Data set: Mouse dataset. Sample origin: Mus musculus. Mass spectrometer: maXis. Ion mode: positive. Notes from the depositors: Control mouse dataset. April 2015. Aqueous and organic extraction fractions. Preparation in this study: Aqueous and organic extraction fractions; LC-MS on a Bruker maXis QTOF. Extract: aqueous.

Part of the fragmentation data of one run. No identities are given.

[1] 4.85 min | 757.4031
```text
	110.0727	17
	174.0585	21
	175.1198	34
	185.0892	16
	200.1017	16
	201.1234	24
	213.0866	17
	215.1350	22
	216.1041	17
	240.1315	20
	258.1446	34
	261.0889	15
	272.1578	18
	286.1404	22
	289.0856	32
	327.1312	17
	329.1990	15
	346.1051	100
	347.1084	35
	385.2240	17
	398.2185	16
	431.1959	25
	449.1810	18
	459.1900	53
	460.1887	17
	461.2696	20
	462.2749	36
	478.7812	39
	522.7237	17
	537.7518	17
	558.2547	18
	638.1929	18
	638.2634	16
	744.4727	22
	755.3972	20
	757.4090	47
```

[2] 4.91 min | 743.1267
```text
	110.0712	23
	120.0808	20
	136.0752	70
	141.0980	22
	143.1153	23
	155.0799	21
	172.1100	18
	175.1205	36
	183.1494	25
	185.0902	25
	185.1644	19
	186.1251	19
	201.1229	47
	211.1423	18
	215.1383	25
	235.1078	30
	242.1421	25
	245.1264	25
	267.1075	24
	268.1685	24
	271.1467	21
	285.1209	20
	300.1568	25
	314.6750	69
	315.1736	20
	342.2268	23
	344.1456	21
	345.1569	23
	386.1601	22
	531.2864	44
	563.2745	19
	611.3101	26
	613.3138	23
	628.3395	100
	629.3340	41
	659.3298	23
```

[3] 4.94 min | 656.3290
```text
	120.0815	10
	127.0831	7
	129.1041	8
	146.0627	26
	155.0812	7
	171.0750	7
	173.1265	100
	174.0593	12
	175.1171	10
	185.1310	6
	187.1400	7
	201.1215	35
	211.1057	7
	211.1406	9
	215.1359	7
	219.0797	11
	226.1564	10
	229.1178	13
	229.1583	6
	244.1649	12
	247.0748	9
	256.1596	6
	257.1610	7
	259.1003	6
	274.1852	25
	287.1384	6
	303.1033	8
	316.1489	23
	417.1863	9
	474.2605	13
	532.2120	9
	554.2097	16
	555.2076	10
	572.2111	13
	587.3451	20
	588.3467	10
```

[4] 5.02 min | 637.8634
```text
	120.0788	24
	123.0535	17
	129.1029	23
	136.0761	35
	141.1070	17
	159.0915	23
	171.1503	17
	175.1170	20
	197.1285	16
	199.1393	23
	199.1801	100
	211.1417	19
	213.1592	30
	214.1651	16
	215.1344	16
	227.1085	18
	227.1766	68
	228.1801	27
	231.1125	16
	242.1419	16
	256.1424	23
	277.1523	16
	284.1369	23
	302.1504	16
	317.1848	18
	326.2428	52
	344.1834	33
	346.2171	16
	358.1875	15
	387.2062	25
	554.2427	82
	554.7353	20
	555.2427	18
	556.2405	19
	556.2706	19
	590.2943	18
```

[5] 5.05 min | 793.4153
```text
	126.0203	38
	148.0016	9
	159.1172	6
	161.1286	9
	175.1449	5
	199.1463	10
	288.1223	5
	300.1277	6
	319.2435	17
	320.2427	6
	337.2525	37
	338.2535	11
	355.2619	23
	356.2631	7
	373.2676	8
	450.2711	7
	462.2653	55
	463.2703	12
	464.2705	8
	480.2767	100
	481.2805	25
	482.2810	12
	484.2514	5
	498.2927	8
	500.2117	60
	501.2141	20
	502.2148	7
	502.2581	15
	518.2249	37
	519.2252	13
	520.2655	13
	536.2316	33
	537.2360	11
	538.2783	36
	539.2759	9
	643.2452	9
```

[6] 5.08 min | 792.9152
```text
	126.0205	37
	148.0027	17
	159.1133	7
	161.1329	7
	173.1282	10
	175.1479	7
	208.0627	17
	213.1625	7
	302.1437	7
	314.1381	8
	319.2434	16
	337.2519	47
	338.2519	11
	355.2634	25
	356.2672	12
	462.2648	74
	463.2699	30
	464.2639	7
	480.2757	100
	481.2783	62
	482.2799	11
	483.2689	9
	484.2420	9
	499.2953	9
	500.2115	74
	501.2166	17
	502.2545	21
	518.2224	57
	519.2246	22
	520.2261	12
	520.2669	14
	521.2620	7
	536.2338	41
	537.2321	15
	538.2786	50
	539.2759	7
```

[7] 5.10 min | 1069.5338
```text
	161.1286	8
	337.2595	8
	462.2639	16
	480.2745	22
	500.2131	52
	501.2134	19
	502.2180	12
	518.2227	58
	519.2281	22
	520.2008	9
	520.2694	13
	527.2215	9
	536.2316	31
	537.2537	12
	538.2781	32
	539.2864	14
	554.2531	8
	560.2571	12
	643.2374	11
	661.2372	10
	757.8439	15
	766.8337	9
	812.3810	13
	812.8953	11
	814.9221	9
	979.4798	34
	980.4740	22
	981.4758	11
	997.4946	100
	998.4937	43
	999.4899	23
	1015.5065	31
	1016.4995	16
	1033.5073	14
	1051.5332	16
	1053.5430	10
```

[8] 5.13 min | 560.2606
```text
	129.0988	5
	143.1188	5
	156.0808	5
	159.0882	5
	187.1464	4
	201.0945	7
	213.0842	7
	229.1526	6
	247.1463	4
	337.2480	7
	344.1781	5
	355.2599	4
	435.2195	5
	494.2238	5
	500.2328	8
	504.2211	6
	506.2233	12
	518.2191	9
	522.2302	9
	524.2429	8
	525.2460	4
	526.2399	8
	529.7272	5
	534.1932	13
	535.1987	5
	536.2264	11
	540.2271	5
	541.2292	4
	543.2557	5
	549.2719	5
	554.2427	11
	555.2393	4
	557.2495	6
	557.7417	4
	558.2363	16
	560.2606	100
```

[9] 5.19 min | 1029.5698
```text
	126.0214	10
	335.2356	17
	336.2378	5
	337.2530	6
	353.2477	7
	355.2611	4
	371.2536	5
	460.2498	24
	461.2534	8
	462.2641	20
	463.2700	5
	478.2608	56
	479.2619	15
	480.2766	49
	481.2804	10
	496.2716	100
	497.2744	30
	498.2809	13
	514.2823	47
	515.2837	14
	516.2866	6
```

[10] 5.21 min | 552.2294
```text
	148.0024	3
	155.0780	2
	159.0926	2
	173.1114	1
	183.1532	2
	253.1935	1
	375.2301	1
	411.2474	2
	412.2632	1
	421.1442	1
	482.2317	1
	490.2272	1
	498.2032	2
	500.2236	3
	502.2605	1
	516.2034	6
	518.2204	9
	519.2247	2
	519.2670	2
	519.6987	1
	520.2333	2
	534.2182	13
	535.2224	6
	535.7213	2
	536.2365	27
	537.2362	5
	538.2239	2
	540.2444	2
	543.2278	2
	544.2324	2
	544.7312	2
	546.2402	1
	548.7225	2
	550.2065	2
	550.2477	3
	552.2299	100
```

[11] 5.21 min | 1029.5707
```text
	126.0202	7
	335.2372	22
	336.2396	6
	337.2525	5
	353.2469	9
	460.2506	24
	461.2484	12
	462.2621	18
	463.2662	8
	478.2613	58
	479.2635	15
	480.2753	52
	481.2792	12
	482.2784	4
	496.2712	100
	497.2736	36
	498.2828	17
	499.2896	5
	514.2811	55
	515.2848	19
	516.2902	10
	1027.5281	4
	1029.5844	5
```

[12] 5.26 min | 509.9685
```text
	110.0712	24
	120.0798	21
	124.0864	23
	126.0210	52
	129.1019	36
	136.0724	28
	147.1147	33
	153.0690	33
	156.0791	25
	183.1174	28
	199.1499	28
	199.1779	44
	201.1207	35
	203.0688	25
	208.0623	30
	209.1326	23
	211.1427	26
	213.0904	22
	215.1376	48
	227.1475	26
	243.1303	37
	244.0976	43
	244.1349	33
	293.2319	27
	299.1353	22
	306.1127	20
	317.2259	36
	328.2302	21
	333.2178	30
	335.2375	100
	351.2458	27
	353.2443	79
	388.2939	25
	460.2521	65
	496.2705	28
	508.2678	24
```

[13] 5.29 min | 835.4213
```text
	120.0793	5
	129.1013	5
	166.0493	5
	169.1004	5
	185.0927	6
	198.0866	5
	203.1023	100
	204.1048	11
	211.1361	5
	213.0887	7
	213.1543	5
	214.1120	5
	215.1379	5
	217.0830	6
	229.1157	6
	242.1505	5
	242.1819	6
	284.0937	5
	300.1597	5
	302.0964	6
	304.0964	4
	332.1599	6
	341.1443	10
	350.1703	8
	353.2433	5
	496.2753	6
	534.2276	5
	536.2645	5
	552.2292	5
	570.2484	5
	623.2587	4
	625.2119	5
	626.2633	6
	682.3997	6
	730.0558	5
	755.3231	5
```

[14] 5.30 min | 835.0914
```text
	120.0804	12
	129.1000	4
	171.0723	4
	203.1013	100
	204.1067	11
	213.0877	7
	217.0801	5
	227.1781	8
	341.1444	5
	350.1698	11
	351.1755	5
```

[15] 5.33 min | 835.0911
```text
	120.0796	23
	129.1018	7
	199.1807	5
	203.1017	100
	204.1057	12
	213.0843	4
	227.1768	4
	284.0859	4
	328.1195	4
	341.1429	8
	350.1687	8
	351.1712	4
	755.3230	4
```

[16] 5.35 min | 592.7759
```text
	110.0687	12
	120.0820	8
	129.1004	8
	173.1285	16
	175.1177	11
	187.1046	9
	201.1231	13
	203.0686	8
	211.1134	9
	215.1412	8
	231.1497	8
	263.1381	8
	312.0922	8
	317.1511	9
	319.2374	12
	337.2466	15
	343.1635	15
	344.1679	19
	400.1018	7
	438.2364	7
	462.2627	18
	518.2232	8
	528.2223	8
	534.2067	12
	536.2300	17
	537.2387	13
	545.2596	8
	552.2269	98
	553.2286	21
	554.2441	100
	555.2400	25
	558.2858	11
	560.2712	7
	570.2415	20
	571.2441	16
	572.2571	28
```

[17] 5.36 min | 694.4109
```text
	102.0532	8
	120.0791	17
	129.0994	20
	131.1158	9
	147.1132	9
	159.0946	12
	167.0800	13
	175.0835	9
	185.0907	13
	185.1645	9
	199.1791	100
	200.1823	9
	214.1507	8
	217.0799	9
	227.1733	83
	228.1763	18
	242.1509	19
	242.1844	10
	260.1930	13
	280.1638	12
	298.1765	23
	299.1737	9
	306.1570	15
	334.1532	14
	345.1419	12
	373.2776	9
	411.2588	11
	463.1985	21
	469.3168	9
	515.7838	9
	516.2783	15
	554.2318	9
	557.3624	46
	558.3721	9
	560.2664	8
	581.3252	18
```

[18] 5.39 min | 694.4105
```text
	101.0673	16
	120.0790	28
	129.1014	24
	147.1143	16
	167.0852	15
	173.1229	16
	175.0820	26
	183.1082	16
	185.0907	15
	189.1211	15
	199.1788	100
	200.1825	18
	201.1253	15
	213.1582	19
	227.1735	81
	229.1582	17
	242.1504	25
	260.1930	22
	272.1718	22
	280.1666	25
	281.1631	18
	298.1757	18
	306.1621	26
	307.1673	14
	332.1653	18
	403.2932	15
	411.2594	15
	460.3116	28
	463.1991	21
	475.1981	16
	515.7898	17
	516.2856	16
	554.2274	23
	557.3630	41
	591.7490	14
	694.4030	16
```

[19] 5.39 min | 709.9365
```text
	101.0705	19
	115.0469	15
	130.0852	19
	184.1096	14
	186.1213	33
	200.1364	16
	212.1039	56
	214.1184	100
	215.1214	17
	230.1142	14
	244.1662	76
	263.1375	24
	299.2078	33
	300.2102	13
	325.1884	27
	327.2000	39
	424.2543	13
	430.1941	13
	453.2488	24
	454.2374	18
	471.3400	16
	507.2637	19
	520.2146	16
	524.2817	24
	525.2823	14
	525.3322	15
	546.8361	38
	547.3390	31
	547.8481	25
	590.2587	15
	603.8912	15
	606.3205	14
	607.3194	16
	623.3536	39
	624.3589	17
	634.7688	14
```

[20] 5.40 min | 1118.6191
```text
	199.1816	9
	203.1006	10
	227.1753	11
	228.1707	7
	248.1243	14
	256.1422	10
	284.1344	20
	285.1448	10
	312.2236	7
	326.2421	23
	376.2288	8
	385.1818	9
	390.2377	11
	419.1966	8
	425.3093	18
	490.3065	8
	503.2663	9
	513.2394	9
	531.2542	100
	532.2589	28
	533.2571	12
	548.2340	8
	588.3721	10
	589.3743	9
	685.4214	8
	694.3167	22
	695.3186	9
	738.3282	9
	793.3738	9
	793.4227	8
	829.4163	8
	855.4839	8
	858.4042	8
	863.9604	8
	972.5447	10
	1118.6105	48
```

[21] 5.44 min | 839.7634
```text
	101.0691	6
	110.0724	6
	120.0801	9
	129.1005	10
	173.1296	13
	213.1601	7
	217.1180	100
	218.1182	21
	242.1466	15
	263.1301	6
	272.1768	6
	284.0888	11
	302.0960	7
	318.1519	6
	341.1465	6
	345.1464	6
	347.1705	7
	364.1833	10
	365.1907	6
	441.2488	8
	485.3170	6
	496.1593	7
	498.2538	6
	514.1613	9
	552.2598	7
	553.2867	8
	554.2506	9
	582.7785	6
	586.2611	6
	642.2341	8
	700.1790	6
	749.4070	6
	756.3144	7
	824.3747	6
	831.9333	6
	834.4130	6
```

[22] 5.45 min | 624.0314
```text
	477.9873	5
	540.0041	12
	558.0159	4
	622.0296	100
```

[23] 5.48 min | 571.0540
```text
	129.0615	26
	129.1003	100
	130.1022	24
	136.0740	51
	143.1190	25
	147.1146	24
	159.0806	27
	173.0591	26
	173.1290	35
	183.1115	30
	185.1350	24
	189.0876	42
	199.0698	30
	201.1218	53
	207.1095	37
	215.1339	41
	217.0821	41
	243.1332	26
	258.1848	27
	259.0909	31
	330.1655	27
	354.1673	30
	374.1710	31
	431.1974	24
	444.2374	26
	456.1770	32
	459.2031	36
	516.1887	43
	534.1938	26
	552.2176	44
	553.2152	33
	554.2032	44
	554.2389	43
	555.2522	29
	556.2015	26
	569.2673	38
```

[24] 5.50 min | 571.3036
```text
	101.0698	32
	104.0552	31
	129.0652	33
	129.1035	50
	136.0771	65
	149.0705	30
	160.0797	34
	169.1308	28
	171.0734	48
	183.1124	27
	197.1258	29
	201.1204	44
	215.1371	49
	217.0798	50
	227.1827	38
	229.1202	25
	230.1562	31
	231.0911	29
	242.1825	24
	243.0773	44
	243.1302	29
	260.1052	43
	275.2118	29
	280.1714	29
	314.1681	25
	330.1675	36
	358.1610	27
	391.2031	33
	459.2180	32
	472.1968	26
	516.1826	48
	534.1971	48
	536.2304	25
	552.2183	70
	554.2386	100
	555.2488	37
```

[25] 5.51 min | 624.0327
```text
	477.9889	5
	540.0059	12
	558.0151	5
	622.0294	100
```

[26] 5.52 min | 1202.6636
```text
	120.0761	15
	129.1013	16
	171.1109	19
	199.1049	18
	231.1677	21
	298.1772	14
	318.1831	19
	358.1669	18
	362.1663	28
	409.2130	15
	429.2698	78
	430.2718	18
	431.2704	15
	457.2294	15
	514.2534	13
	528.2686	20
	532.2806	30
	533.2747	13
	546.2877	21
	554.2869	14
	558.3132	22
	576.2643	14
	604.3020	18
	627.3243	17
	645.3514	47
	646.3655	23
	675.3253	23
	746.4089	14
	774.3997	100
	775.4017	53
	776.3951	17
	871.4547	14
	1054.5521	15
	1071.5653	19
	1184.7043	14
	1202.6526	47
```

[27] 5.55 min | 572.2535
```text
	119.0452	14
	129.0604	13
	129.0999	36
	131.1172	16
	136.0763	12
	147.1169	14
	175.1178	32
	186.1340	16
	187.0747	13
	201.1697	15
	225.1186	11
	242.1426	12
	245.0795	11
	258.1099	13
	275.2039	13
	300.1609	12
	314.1611	12
	343.2277	12
	355.1767	11
	399.2107	12
	441.1966	11
	442.2188	11
	480.2865	12
	500.3103	15
	516.1899	18
	534.2010	30
	552.2241	24
	553.2312	19
	554.2446	100
	555.2448	48
	557.2310	12
	558.3196	19
	562.7548	13
	569.2444	12
	570.2491	18
	572.2542	92
```

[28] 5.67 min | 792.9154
```text
	126.0186	7
	148.0028	7
	208.0601	5
	209.1307	6
	213.1619	5
	227.1415	9
	319.2423	17
	337.2512	30
	338.2540	7
	413.2641	6
	462.2648	100
	463.2682	35
	464.2625	8
	480.2760	33
	481.2774	8
	484.2456	8
	498.2870	10
	500.2120	42
	501.2131	16
	502.2152	7
	502.2581	10
	518.2236	10
	520.2653	11
	536.2274	5
	538.2786	27
	539.2798	8
	554.2435	23
	555.2468	6
	560.2574	17
```

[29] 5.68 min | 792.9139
```text
	126.0216	4
	159.1141	7
	208.0649	5
	227.1439	11
	227.1768	7
	241.1974	5
	319.2418	10
	337.2513	39
	338.2563	8
	413.2641	9
	462.2648	100
	463.2674	44
	464.2656	9
	480.2753	28
	481.2788	8
	484.2497	5
	498.2829	8
	500.2118	46
	501.2148	11
	502.2512	13
	516.2885	4
	518.2245	18
	520.2681	14
	536.2295	8
	538.2766	18
	539.2855	7
	554.2418	24
	555.2520	6
	560.2597	14
```

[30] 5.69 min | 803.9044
```text
	126.0192	6
	148.0012	5
	213.1597	6
	229.1514	6
	284.1954	5
	319.2415	13
	337.2515	28
	338.2562	17
	352.1580	4
	395.2535	7
	458.2438	4
	462.2668	100
	463.2675	29
	464.2700	13
	465.2621	4
	480.2782	20
	481.2777	12
	484.2397	7
	498.2809	12
	500.2128	12
	501.2111	6
	502.2590	12
	518.1899	13
	518.2196	9
	520.1779	5
	520.2700	9
	521.2672	7
	534.1927	7
	536.1906	8
	538.2762	22
	539.2795	6
	554.2523	10
	560.2652	13
	561.2603	5
	616.3186	4
	732.8822	6
```

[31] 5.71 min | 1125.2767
```text
	129.1005	19
	130.0854	4
	169.0582	5
	260.1967	9
	284.0863	6
	302.1009	5
	341.1426	5
	462.2678	8
	538.2858	5
	539.2739	4
	557.3665	9
	558.3624	5
	560.2586	5
	704.4377	8
	791.9014	6
	792.8933	5
	834.4779	5
	848.4460	7
	852.8230	6
	853.1449	5
	904.9742	7
	905.4974	5
	947.1790	15
	947.5100	6
	952.8482	53
	953.1818	100
	953.3574	5
	953.5143	87
	953.8410	47
	954.1814	19
	954.5187	10
	954.8415	7
	969.0023	5
	969.5141	4
	1048.5690	5
	1049.5764	5
```

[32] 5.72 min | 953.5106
```text
	126.0215	24
	129.0993	64
	130.0828	22
	130.1016	20
	147.1119	21
	199.1730	22
	242.1827	20
	260.1921	23
	284.0818	21
	298.1651	24
	337.2576	27
	338.2596	21
	341.1411	20
	355.2307	22
	462.2651	90
	463.2703	25
	480.2701	24
	484.2502	19
	498.1828	19
	538.2799	32
	554.2466	36
	557.3643	48
	560.2611	19
	584.8151	21
	641.8536	32
	697.8964	20
	698.9080	20
	704.4341	29
	782.8999	23
	791.9014	21
	848.4202	23
	852.4755	27
	852.8287	21
	920.5087	21
	941.2215	19
	953.5149	100
```

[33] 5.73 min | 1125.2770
```text
	129.1010	8
	147.1133	7
	260.1940	9
	302.0968	6
	341.1460	8
	373.2889	6
	462.2648	9
	480.2819	5
	557.3691	11
	560.2641	10
	755.3224	5
	783.8964	5
	791.8886	5
	839.4508	5
	848.4376	5
	848.9435	9
	852.4792	6
	852.8201	9
	853.1551	7
	853.4966	6
	904.9941	6
	905.4980	8
	920.5232	7
	946.8392	8
	947.1871	9
	947.5175	8
	952.8494	52
	953.1809	100
	953.3390	5
	953.5138	92
	953.8496	53
	954.1937	30
	954.5091	19
	955.4838	6
	1048.5624	6
	1049.5688	7
```

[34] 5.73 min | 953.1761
```text
	129.1014	82
	136.0737	19
	147.1122	35
	211.1521	16
	230.1115	19
	242.1487	27
	260.1942	25
	337.2521	25
	341.1440	19
	426.2308	17
	454.2328	21
	462.2610	33
	468.3550	21
	475.1705	19
	486.2320	20
	500.2112	30
	520.2679	21
	530.6446	19
	536.2303	28
	554.2469	26
	557.3549	22
	558.3689	16
	585.2902	18
	695.3930	17
	704.4316	27
	715.3790	27
	791.9088	24
	792.8853	20
	848.4465	21
	848.9339	17
	852.4814	27
	852.8019	19
	920.4974	24
	921.4995	18
	922.4967	19
	953.1804	100
```

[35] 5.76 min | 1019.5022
```text
	120.0798	50
	129.1036	28
	131.0824	38
	136.0743	53
	159.0746	52
	223.1070	24
	228.0961	21
	231.1081	17
	259.0947	19
	275.2054	38
	276.1705	20
	284.1311	17
	293.1151	19
	329.1458	20
	337.2496	33
	338.2612	19
	348.1548	18
	422.2736	28
	462.2677	100
	463.2696	32
	464.2730	27
	465.2693	19
	480.2739	27
	498.2921	24
	500.2094	20
	554.2435	23
	569.3392	26
	640.3796	31
	713.3601	17
	872.6721	17
	890.1875	57
	890.4319	95
	890.6778	92
	890.9375	45
	891.1773	47
	891.4404	30
```

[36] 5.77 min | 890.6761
```text
	120.0835	22
	129.1018	35
	136.0746	49
	189.0814	20
	199.1802	24
	223.1126	23
	227.1770	68
	231.0965	23
	241.0851	18
	263.1407	24
	275.2061	22
	276.1700	20
	277.1567	18
	295.1458	19
	302.1483	100
	303.1486	27
	326.2409	46
	327.2480	24
	376.2205	20
	390.2405	20
	425.3103	36
	426.3098	20
	462.2661	30
	465.2095	41
	466.2144	19
	475.2825	30
	477.1905	21
	486.2550	19
	490.2997	18
	554.2361	32
	554.2516	26
	588.3704	36
	589.3857	17
	640.3801	17
	805.4042	17
	886.4489	18
```

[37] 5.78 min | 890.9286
```text
	120.0817	31
	129.1001	27
	131.0791	19
	136.0751	59
	159.0767	19
	171.0752	20
	200.1386	20
	223.1049	29
	227.1746	58
	228.1830	19
	275.2073	25
	276.1708	27
	302.1487	100
	303.1513	27
	326.2426	77
	327.2485	18
	330.1523	21
	362.2055	29
	390.2375	22
	406.1479	18
	422.2788	31
	425.3151	40
	462.2643	47
	465.2110	27
	466.2332	20
	489.3111	34
	539.2792	23
	554.2519	42
	560.2616	24
	560.3855	23
	561.3829	21
	588.3644	30
	640.3774	29
	685.4355	20
	769.4090	20
	890.9216	18
```

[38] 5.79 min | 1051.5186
```text
	155.0801	8
	172.1091	11
	187.1060	6
	200.0991	8
	329.1487	6
	337.2464	8
	396.2608	9
	413.2683	16
	440.1809	10
	462.2656	37
	463.2626	11
	464.2581	8
	480.2730	22
	481.2792	8
	484.2438	8
	498.2898	9
	500.2099	6
	502.2553	8
	518.2307	7
	520.2695	28
	521.2736	9
	538.2791	100
	539.2795	25
	540.2842	9
	554.2476	11
	560.2619	9
	917.9318	9
	918.2287	9
	918.4343	13
	918.7180	6
	918.9497	10
	922.1782	9
	922.4670	9
	922.7022	14
	922.9623	6
	923.2016	8
```

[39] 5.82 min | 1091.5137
```text
	148.0015	16
	228.0986	14
	337.2546	20
	351.1638	12
	422.1794	12
	462.2626	19
	491.1867	12
	520.1693	26
	520.2599	21
	521.2692	15
	538.2866	15
	554.2324	24
	557.2590	12
	560.2640	51
	561.2650	21
	562.2722	12
	572.2653	31
	577.4050	12
	628.9608	13
	659.7556	13
	681.6085	12
	708.8900	13
	802.0197	12
	830.9305	13
	836.7177	13
	852.9205	13
	857.7049	13
	911.4636	14
	924.7969	12
	973.7069	13
	1034.4878	12
	1053.5684	17
	1063.5652	18
	1066.1901	12
	1075.5403	14
	1091.5269	100
```

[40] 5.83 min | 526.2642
```text
	123.0634	15
	148.0023	54
	174.1369	15
	175.1452	21
	182.1050	15
	186.1405	16
	201.1601	27
	208.0589	22
	209.1277	16
	213.1606	16
	227.1425	28
	232.1626	16
	255.1729	17
	319.2399	28
	326.1585	15
	337.2530	100
	338.2561	17
	342.2626	16
	369.1676	18
	377.2514	15
	395.2647	24
	396.2500	39
	453.2803	19
	462.2665	60
	464.2686	19
	465.2640	24
	469.3015	23
	472.2820	16
	474.2490	36
	484.2420	62
	487.2557	26
	500.2067	19
	502.2464	35
	514.6889	15
	518.2239	18
	524.2654	15
```
